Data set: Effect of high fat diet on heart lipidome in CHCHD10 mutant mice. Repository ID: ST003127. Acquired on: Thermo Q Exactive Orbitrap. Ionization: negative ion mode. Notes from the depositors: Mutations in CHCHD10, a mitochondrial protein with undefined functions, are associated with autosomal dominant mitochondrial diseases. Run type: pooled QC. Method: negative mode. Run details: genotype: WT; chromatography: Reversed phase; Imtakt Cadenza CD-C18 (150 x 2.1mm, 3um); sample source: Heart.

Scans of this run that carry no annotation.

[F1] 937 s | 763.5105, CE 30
strong (>30%): 168.0431 703.5402 78.9590
medium (5-30%): 279.2334 280.2368 303.2326

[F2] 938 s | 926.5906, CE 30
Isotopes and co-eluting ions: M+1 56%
strong (>30%): 91.8086 331.2641
medium (5-30%): 327.2310 283.2408 85.1983 180.5371 172.6330 72.5466 55.3793 61.2346

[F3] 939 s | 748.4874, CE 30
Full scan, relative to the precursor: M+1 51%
strong (>30%): 241.2177 255.2322 280.2350 327.2328 279.2335 256.2360 281.2435 283.2414
medium (5-30%): 282.2486 152.9959 305.7088 186.1748 250.0154 398.1136

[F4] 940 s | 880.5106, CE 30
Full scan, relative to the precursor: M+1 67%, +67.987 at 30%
strong (>30%): 305.2483 327.2322 728.4073 732.7993 482.7056 415.7507 224.9146 489.9980 324.7828 94.0437

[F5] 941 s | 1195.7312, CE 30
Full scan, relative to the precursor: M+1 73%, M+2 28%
strong (>30%): 306.0835 87.0087 74.0246 68.9729 1009.3121 405.1220 770.3881 378.3050 1129.9673 611.2094 554.0001 865.0756 234.1204 176.8165 286.6992 181.0440 75.0084 54.0533

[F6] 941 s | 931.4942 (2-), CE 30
strong (>30%): 91.8102 87.0087 290.0888
medium (5-30%): 1192.1997 905.0159 1431.4733 661.0754 287.8826 230.3225 84.2587 774.0477 157.8299 558.5106 329.9549 341.9535 55.8911 117.3434 130.0674 58.8538 52.8689

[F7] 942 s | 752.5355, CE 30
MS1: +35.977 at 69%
strong (>30%): 241.2174 152.9959
medium (5-30%): 78.9590 377.2104 288.2919 666.5081 287.2860 665.5010 395.2201

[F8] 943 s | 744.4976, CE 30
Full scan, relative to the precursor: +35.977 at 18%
strong (>30%): 279.2326 327.2345 255.2332
medium (5-30%): 283.2431 744.5004 434.2705 730.5842 78.9591 582.6808 90.9141 65.9259

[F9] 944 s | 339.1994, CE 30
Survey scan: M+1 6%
strong (>30%): 339.1996
weak (<5%): 183.0128 250.1071 217.8417 311.3119

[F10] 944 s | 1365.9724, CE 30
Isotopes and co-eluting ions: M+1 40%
strong (>30%): 752.6873 218.8450 311.8865 266.7742

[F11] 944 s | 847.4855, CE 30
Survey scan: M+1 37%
strong (>30%): 303.2322 279.2328 61.9879
medium (5-30%): 281.2482 196.0387 179.9327 355.8546 718.9023 184.0805 454.8453 241.9297 79.0474

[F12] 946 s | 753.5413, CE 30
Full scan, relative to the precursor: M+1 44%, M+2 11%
strong (>30%): 241.2173 152.9957 288.2927
medium (5-30%): 666.5099 78.9590 377.2096 395.2202
weak (<5%): 753.5436

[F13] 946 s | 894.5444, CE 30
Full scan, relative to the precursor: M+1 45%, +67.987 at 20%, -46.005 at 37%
strong (>30%): 112.9860 61.9880
medium (5-30%): 457.1205 115.9293

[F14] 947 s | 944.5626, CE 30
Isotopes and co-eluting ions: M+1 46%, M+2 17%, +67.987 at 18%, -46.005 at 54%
strong (>30%): 112.9856
medium (5-30%): 889.8502 627.9985 506.0444 536.4348
weak (<5%): 60.8925

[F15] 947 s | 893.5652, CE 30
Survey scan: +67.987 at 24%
strong (>30%): 61.9881
medium (5-30%): 250.2971 451.0705 60.9575 63.0927 96.0757

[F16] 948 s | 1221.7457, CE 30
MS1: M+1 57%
strong (>30%): 306.0827 697.3740 350.3474 613.0273 671.5964 482.8825 683.2463 87.0087 347.0656 64.0843

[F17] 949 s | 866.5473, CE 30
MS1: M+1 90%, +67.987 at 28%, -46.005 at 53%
strong (>30%): 279.2329 329.2486
medium (5-30%): 816.5599 484.6597 114.9333 617.1479 734.9919 460.5491 193.0194 73.9111

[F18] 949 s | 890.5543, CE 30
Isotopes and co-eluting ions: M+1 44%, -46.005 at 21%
strong (>30%): 255.2331
medium (5-30%): 152.9959 890.5543 340.3272 172.9498 60.0158

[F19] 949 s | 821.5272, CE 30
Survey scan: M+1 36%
strong (>30%): 241.2170 152.9956 775.5252 288.2920
medium (5-30%): 255.2334 504.2306 258.2350 78.9588 293.8508 217.1900 678.1447 540.4753 146.9311 89.8645 445.4289 100.9961 205.9839 91.9400

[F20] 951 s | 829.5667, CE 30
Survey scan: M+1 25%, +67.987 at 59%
strong (>30%): 829.5706 241.2169 288.2934 289.2965 303.2330 279.2335 241.0107 242.2217
medium (5-30%): 78.9590 430.3411 392.4607 664.8491 277.9821 540.4979 455.7104 236.8156 214.9132 224.1147 61.9885 54.9291

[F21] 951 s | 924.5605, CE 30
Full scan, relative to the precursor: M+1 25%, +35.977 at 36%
strong (>30%): 255.2323
medium (5-30%): 327.2320 762.5120 552.5054 760.8435 761.8495 165.8894 54.9078

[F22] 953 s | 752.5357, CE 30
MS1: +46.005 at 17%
strong (>30%): 241.2172 152.9958
medium (5-30%): 288.2922 377.2085 287.2865 665.5031 666.5062 78.9589 395.2224

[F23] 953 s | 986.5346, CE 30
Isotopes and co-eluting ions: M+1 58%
strong (>30%): 112.9856
medium (5-30%): 404.8045 729.8612 152.9325 173.8314 285.3145

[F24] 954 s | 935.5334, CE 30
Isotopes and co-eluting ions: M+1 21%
strong (>30%): 61.9880 129.9759
medium (5-30%): 128.9598 161.8228 214.0341 50.9580

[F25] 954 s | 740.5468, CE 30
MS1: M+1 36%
strong (>30%): 288.2926 241.2168 740.5464
medium (5-30%): 152.9961
weak (<5%): 229.8476 171.0064 78.9594

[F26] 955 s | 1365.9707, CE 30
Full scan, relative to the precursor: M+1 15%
strong (>30%): 232.4922 167.3750 91.7634 143.2811 77.4646 91.6337 101.9735 87.8882 68.8263

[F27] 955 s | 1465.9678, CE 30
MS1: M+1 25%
strong (>30%): 1067.6718 800.7595 333.8695 354.4091 123.9478 185.8991 61.9521

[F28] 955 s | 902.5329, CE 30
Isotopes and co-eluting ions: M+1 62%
strong (>30%): 96.9695 78.9589 96.9598
medium (5-30%): 355.2643 279.2325 789.1447 788.5461 577.8414 338.1497 181.1466 115.8717 115.8805 51.9703

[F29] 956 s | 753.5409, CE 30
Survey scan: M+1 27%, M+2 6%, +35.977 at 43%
strong (>30%): 241.2172 152.9958 288.2928
medium (5-30%): 666.5096 377.2092 78.9590 753.5406 395.2206 424.2828

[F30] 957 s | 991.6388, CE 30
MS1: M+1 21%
strong (>30%): 186.0771
medium (5-30%): 142.0868 157.9954 228.8484 91.9156 301.8838 104.9896 88.0345

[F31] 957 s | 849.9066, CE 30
strong (>30%): 255.2331 327.2328 790.5368
medium (5-30%): 283.2427 480.3087 224.0688 78.9590 168.0429

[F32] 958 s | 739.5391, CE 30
strong (>30%): 288.2921 287.2864 241.2172
medium (5-30%): 739.5402 653.0143 437.0951 652.4559 152.9966 734.8611 638.8726 181.8672

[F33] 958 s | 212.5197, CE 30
strong (>30%): 192.9890 154.1069 107.2894 69.1833 147.7085 54.5041 51.7703

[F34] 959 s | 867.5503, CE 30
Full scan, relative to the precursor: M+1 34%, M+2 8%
strong (>30%): 61.9880

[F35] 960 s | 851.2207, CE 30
strong (>30%): 255.2331 327.2329
medium (5-30%): 791.5435 283.2439 790.5387 328.2364 256.2360 78.9589 168.0430 480.3097 224.0695

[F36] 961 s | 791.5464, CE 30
strong (>30%): 255.2330 327.2341 256.2364
medium (5-30%): 328.2353 791.5355 283.2429 284.2473 168.0431 78.9590 224.0690 59.0134 697.0336 429.6530 709.8086 247.0905 636.1083
weak (<5%): 250.0880 345.1181 163.9932 99.1068

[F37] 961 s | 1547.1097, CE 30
strong (>30%): 288.2929 241.2166
medium (5-30%): 689.0354 741.5428 405.3598 422.1574 904.2239 194.5483 100.8488 107.3001 372.3001 96.7282 228.1088 174.0836 84.6713 261.1010 78.8578 60.4044 83.8728

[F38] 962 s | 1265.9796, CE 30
strong (>30%): 91.8085 538.8138
medium (5-30%): 96.8424 90.2614 99.2500 50.1096

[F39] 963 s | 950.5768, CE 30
strong (>30%): 281.2492 796.4774 763.7631 541.8631 332.2814 181.9564 71.0581

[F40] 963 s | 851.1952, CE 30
strong (>30%): 255.2332 327.2329 790.5391
medium (5-30%): 283.2430 791.5419 256.2374 328.2374 168.0429 78.9588 480.3092
weak (<5%): 224.0688 284.2473
